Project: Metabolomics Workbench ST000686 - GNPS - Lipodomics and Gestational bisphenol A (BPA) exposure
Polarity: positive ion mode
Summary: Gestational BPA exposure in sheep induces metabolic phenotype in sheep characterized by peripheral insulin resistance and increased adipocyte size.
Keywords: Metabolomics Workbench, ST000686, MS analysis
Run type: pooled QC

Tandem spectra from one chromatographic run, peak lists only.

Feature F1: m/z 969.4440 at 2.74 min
# very strong (60-100%)
969.454
# strong (25-60%)
659.288
# medium (5-25%)
643.314; 651.301; 660.292; 661.326
# weak (0-5%)
650.785; 651.799; 662.329; 909.575; 966.842

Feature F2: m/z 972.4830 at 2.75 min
# very strong (60-100%)
637.307
# strong (25-60%)
654.333
# medium (5-25%)
581.243; 638.312; 972.484
# weak (0-5%)
655.336

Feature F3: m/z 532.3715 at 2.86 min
# very strong (60-100%)
119.086
# strong (25-60%)
120.090; 532.375
# medium (5-25%)
133.065; 134.069; 307.118; 398.206; 412.185; 473.302
# weak (0-5%)
235.149; 236.152; 243.102; 263.128; 264.132; 308.122; 397.203; 411.183

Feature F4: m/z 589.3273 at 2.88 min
# very strong (60-100%)
589.329
# strong (25-60%)
59.063
# weak (0-5%)
531.274

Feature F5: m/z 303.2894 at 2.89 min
# very strong (60-100%)
303.286
# strong (25-60%)
89.061; 220.969
# medium (5-25%)
57.068; 107.070; 138.973; 180.982; 184.095; 260.961
# weak (0-5%)
71.092; 81.068; 262.977; 286.213

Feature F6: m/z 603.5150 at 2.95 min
# very strong (60-100%)
603.515
# medium (5-25%)
323.277
# weak (0-5%)
59.064; 305.266; 499.380; 518.317; 543.370; 561.378; 562.237; 585.453; 585.490

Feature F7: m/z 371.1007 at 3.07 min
# very strong (60-100%)
266.998; 355.069; 371.104
# strong (25-60%)
73.049; 88.113; 129.056; 259.195; 281.048; 285.010
# medium (5-25%)
59.064; 71.091; 89.116; 101.062; 111.042; 133.098; 147.067; 151.024; 241.182; 250.965; 299.065; 311.292; 353.300; 354.338
# weak (0-5%)
88.121; 128.952; 265.022; 268.979

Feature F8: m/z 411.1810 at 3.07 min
# very strong (60-100%)
133.064; 329.243; 411.184
# medium (5-25%)
105.070; 107.084; 109.100; 135.079; 195.078; 261.116; 277.106; 281.218; 319.269; 347.304; 351.294; 361.309; 379.321; 379.343
# weak (0-5%)
119.086; 123.114; 225.083; 329.020; 333.276

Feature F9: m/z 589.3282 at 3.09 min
# very strong (60-100%)
589.328
# strong (25-60%)
59.062
# weak (0-5%)
319.228; 531.268; 533.273; 571.474; 571.484

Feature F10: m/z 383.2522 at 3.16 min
# very strong (60-100%)
323.226
# strong (25-60%)
341.237; 383.254
# medium (5-25%)
359.248

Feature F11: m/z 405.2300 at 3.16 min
# very strong (60-100%)
323.225; 405.230
# strong (25-60%)
341.236
# medium (5-25%)
293.251; 345.219; 359.245; 364.253
# weak (0-5%)
67.054; 95.085; 109.101; 123.114; 137.132; 149.093; 159.116; 187.149; 195.132; 209.155; 243.215; 251.197; 279.238; 307.269; 327.286; 335.292; 359.266; 369.264; 382.272

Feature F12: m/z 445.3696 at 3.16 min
# very strong (60-100%)
445.366
# medium (5-25%)
310.216; 311.216; 324.231; 325.230; 343.242; 385.253; 427.352
# weak (0-5%)
145.101; 307.254; 309.208; 323.230; 325.250; 327.214; 329.222; 341.225; 341.243; 342.234; 361.255; 382.383; 404.293; 409.351; 413.296; 427.260; 427.327

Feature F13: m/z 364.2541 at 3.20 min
# very strong (60-100%)
323.225; 329.296
# strong (25-60%)
341.236; 347.306
# medium (5-25%)
254.256; 255.260; 327.288; 359.252
# weak (0-5%)
57.071; 58.078; 71.086; 72.092; 83.087; 85.103; 95.085; 97.103; 98.111; 110.101; 253.251; 272.279; 273.270; 328.290; 346.277

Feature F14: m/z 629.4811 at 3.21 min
# very strong (60-100%)
629.479
# medium (5-25%)
199.021; 453.371
# weak (0-5%)
163.000; 181.013; 219.185; 547.355; 552.415; 569.317; 569.383; 587.388; 593.195; 627.454

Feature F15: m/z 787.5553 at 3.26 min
# very strong (60-100%)
443.269; 787.560
# strong (25-60%)
727.542
# medium (5-25%)
184.071; 309.211; 327.219; 383.248; 635.503; 653.508
# weak (0-5%)
185.077; 401.258; 443.340; 461.280; 481.206; 503.203; 618.336; 635.489; 667.522; 695.517; 727.482

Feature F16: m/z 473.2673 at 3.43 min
# very strong (60-100%)
473.266
# strong (25-60%)
413.267
# medium (5-25%)
59.062; 455.341; 471.726
# weak (0-5%)
88.114; 109.101; 185.073; 301.138; 301.154; 313.276; 313.295; 325.165; 331.261; 352.972; 353.196; 353.232; 388.334; 392.324; 412.891; 413.010; 413.301; 424.353; 429.119; 437.338; 455.384; 455.403; 456.361

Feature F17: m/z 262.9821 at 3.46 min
# very strong (60-100%)
104.992; 143.054; 262.980
# strong (25-60%)
101.008; 101.950; 245.226
# medium (5-25%)
79.054; 83.001; 119.019; 128.957; 143.017; 161.064; 180.978; 192.025; 203.077; 203.111
# weak (0-5%)
139.041

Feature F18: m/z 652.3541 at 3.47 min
# very strong (60-100%)
652.352
# strong (25-60%)
88.112

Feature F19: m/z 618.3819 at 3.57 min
# very strong (60-100%)
618.381
# strong (25-60%)
88.113
# weak (0-5%)
88.075; 119.084; 338.238; 397.204; 441.317; 506.188; 531.276; 556.805; 558.245; 562.257; 600.431; 601.483

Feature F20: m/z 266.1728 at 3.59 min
# very strong (60-100%)
149.022; 150.027; 266.174
# medium (5-25%)
161.133; 206.090
# weak (0-5%)
65.042; 164.953; 165.005; 231.161

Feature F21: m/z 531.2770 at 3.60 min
# very strong (60-100%)
531.275
# strong (25-60%)
119.085
# medium (5-25%)
133.064
# weak (0-5%)
91.056; 115.053; 117.068; 145.103; 235.148; 243.101; 271.205; 279.122; 307.120; 351.264; 387.147; 397.204; 411.183; 495.418; 513.420

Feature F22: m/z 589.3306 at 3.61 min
# very strong (60-100%)
589.328
# medium (5-25%)
59.063; 571.463
# weak (0-5%)
426.335; 553.311; 571.429

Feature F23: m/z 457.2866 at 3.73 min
# very strong (60-100%)
323.227; 457.286
# strong (25-60%)
341.237; 401.226
# medium (5-25%)
337.239; 345.167; 397.263; 397.291
# weak (0-5%)
173.042; 285.171; 289.099; 305.244; 305.252; 355.248; 359.246; 415.305

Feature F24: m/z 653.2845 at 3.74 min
# very strong (60-100%)
653.283
# strong (25-60%)
597.221
# medium (5-25%)
541.159
# weak (0-5%)
227.045; 255.023; 273.036; 329.099; 352.997; 385.161; 409.066; 429.039; 485.098; 524.210; 580.266; 593.388; 595.297; 597.289; 636.330; 651.187

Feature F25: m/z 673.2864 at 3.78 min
# very strong (60-100%)
673.283
# weak (0-5%)
476.018; 548.022; 588.406; 599.474; 600.206; 613.213; 613.281; 613.413; 638.474; 656.286; 656.319; 671.104; 671.157

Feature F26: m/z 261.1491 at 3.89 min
# very strong (60-100%)
98.976
# strong (25-60%)
160.039
# medium (5-25%)
54.995; 99.979; 140.002; 141.007; 158.998; 159.032; 160.002; 201.060
# weak (0-5%)
159.972

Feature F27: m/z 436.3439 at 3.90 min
# very strong (60-100%)
149.023; 391.284; 436.347
# medium (5-25%)
167.033; 261.141; 279.161; 401.310; 418.370; 419.368
# weak (0-5%)
113.134; 363.172; 419.228; 419.319

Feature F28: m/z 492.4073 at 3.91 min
# very strong (60-100%)
102.128; 363.174; 475.302; 492.403
# strong (25-60%)
251.049; 307.113; 419.234
# weak (0-5%)
60.081; 100.111; 268.044; 435.172

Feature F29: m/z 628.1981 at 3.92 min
# very strong (60-100%)
355.071; 371.102
# strong (25-60%)
223.063; 445.121; 628.197
# medium (5-25%)
266.998; 281.051; 285.010; 297.081; 341.018; 429.089; 593.160
# weak (0-5%)
207.031; 225.043; 241.075; 299.060; 359.026; 611.169

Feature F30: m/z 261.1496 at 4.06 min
# very strong (60-100%)
98.975
# strong (25-60%)
99.979; 140.004; 141.004; 160.038
# medium (5-25%)
116.986; 149.021; 159.032; 159.996; 177.040; 178.046; 200.023; 200.062; 200.939; 201.065
# weak (0-5%)
177.010

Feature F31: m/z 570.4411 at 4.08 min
# very strong (60-100%)
177.090; 570.438
# medium (5-25%)
133.064; 371.206
# weak (0-5%)
413.268; 489.465; 517.463; 521.418; 535.469; 553.449; 553.483

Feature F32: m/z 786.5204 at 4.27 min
# very strong (60-100%)
786.521
# medium (5-25%)
59.062; 184.073; 768.566

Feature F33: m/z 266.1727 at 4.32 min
# very strong (60-100%)
149.023; 266.174
# strong (25-60%)
150.025
# medium (5-25%)
123.079; 206.090
# weak (0-5%)
57.072; 107.963; 115.074; 157.088; 224.100

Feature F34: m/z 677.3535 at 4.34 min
# very strong (60-100%)
677.345
# medium (5-25%)
59.063; 617.183; 617.447; 619.413
# weak (0-5%)
561.383; 579.541; 617.206; 617.261; 645.512

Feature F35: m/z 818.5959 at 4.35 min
# very strong (60-100%)
818.593
# strong (25-60%)
759.461; 800.586
# medium (5-25%)
184.073; 635.467
# weak (0-5%)
815.938

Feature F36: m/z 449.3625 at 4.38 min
# very strong (60-100%)
449.361
# strong (25-60%)
59.062
# medium (5-25%)
431.389
# weak (0-5%)
81.069; 102.127; 151.146; 184.082; 289.246; 375.317; 389.332; 413.378; 417.379; 432.305

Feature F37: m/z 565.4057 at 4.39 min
# very strong (60-100%)
565.404
# weak (0-5%)
133.100; 137.096; 145.100; 157.099; 173.131; 199.149; 209.130; 211.146; 223.148; 255.176; 257.194; 269.191; 277.164; 283.207; 295.204; 333.225; 349.257; 361.254; 419.282; 427.304; 491.407; 515.443; 519.395; 529.501; 533.459; 547.385; 548.477

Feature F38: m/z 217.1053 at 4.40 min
# very strong (60-100%)
217.104
# medium (5-25%)
98.977; 111.043; 155.071; 157.016
# weak (0-5%)
83.050; 139.072; 157.100

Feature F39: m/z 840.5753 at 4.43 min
# very strong (60-100%)
840.576
# medium (5-25%)
657.508; 781.499
# weak (0-5%)
184.073; 822.569; 837.857

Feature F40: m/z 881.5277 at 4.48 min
# very strong (60-100%)
796.549; 881.528
# medium (5-25%)
613.481; 737.474; 822.498
# weak (0-5%)
698.503; 821.502; 823.568; 863.564

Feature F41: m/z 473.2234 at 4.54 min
# very strong (60-100%)
417.160
# strong (25-60%)
473.222
# medium (5-25%)
147.020; 165.030; 361.097
# weak (0-5%)
147.116; 210.991; 229.002; 305.033

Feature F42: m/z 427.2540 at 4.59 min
# very strong (60-100%)
427.251
# medium (5-25%)
164.985; 179.001; 180.981; 194.996; 247.064
# weak (0-5%)
88.118; 129.054; 165.091; 176.984; 196.975; 197.011; 205.015; 210.989; 211.000; 213.005; 261.079; 263.057; 265.074; 277.069; 279.057; 281.071; 295.086; 329.147; 345.141; 345.186; 361.170; 410.410

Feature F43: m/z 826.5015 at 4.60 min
# very strong (60-100%)
826.500
# strong (25-60%)
808.581
# medium (5-25%)
184.073
# weak (0-5%)
185.077; 390.168; 608.328

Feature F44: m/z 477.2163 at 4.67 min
# very strong (60-100%)
417.159
# strong (25-60%)
279.115; 335.177; 361.095
# medium (5-25%)
215.142; 223.053; 271.207; 305.035; 435.168; 477.221
# weak (0-5%)
57.073; 147.019; 159.080; 193.040; 213.163; 241.065; 243.175; 277.142; 343.083; 459.424

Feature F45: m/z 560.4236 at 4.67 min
# very strong (60-100%)
560.423
# strong (25-60%)
88.113
# medium (5-25%)
397.298
# weak (0-5%)
165.097; 387.279; 524.451; 525.900; 543.478

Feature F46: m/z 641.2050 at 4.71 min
# very strong (60-100%)
624.321
# medium (5-25%)
511.193; 512.195; 568.258; 623.318
# weak (0-5%)
455.130; 456.132; 510.189; 567.255

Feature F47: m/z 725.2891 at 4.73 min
# very strong (60-100%)
643.293
# strong (25-60%)
725.296
# medium (5-25%)
624.322; 684.237
# weak (0-5%)
102.128; 622.316; 623.316

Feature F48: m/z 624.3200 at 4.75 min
# very strong (60-100%)
624.322
# medium (5-25%)
511.193; 512.196; 568.259
# weak (0-5%)
216.146; 223.052; 224.055; 225.057; 271.206; 272.209; 273.212; 279.115; 280.118; 281.121; 282.124; 335.177; 336.181; 337.184; 338.187; 399.067; 434.159; 435.161; 436.164; 454.127; 455.130; 456.133; 510.189; 567.256

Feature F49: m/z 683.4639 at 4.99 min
# very strong (60-100%)
683.464
# strong (25-60%)
623.317
# medium (5-25%)
59.062; 500.445; 511.192; 567.256; 622.314; 624.438; 643.292
# weak (0-5%)
264.273; 335.178; 509.187; 510.189; 566.251; 621.310; 623.433

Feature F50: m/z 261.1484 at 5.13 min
# very strong (60-100%)
98.975
# strong (25-60%)
99.978; 140.003
# medium (5-25%)
116.984; 140.956; 141.003; 158.994; 159.029; 160.035; 176.939; 177.047; 201.023; 201.061; 229.110

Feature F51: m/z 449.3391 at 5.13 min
# very strong (60-100%)
59.062; 449.338
# medium (5-25%)
165.093; 298.287
# weak (0-5%)
123.117
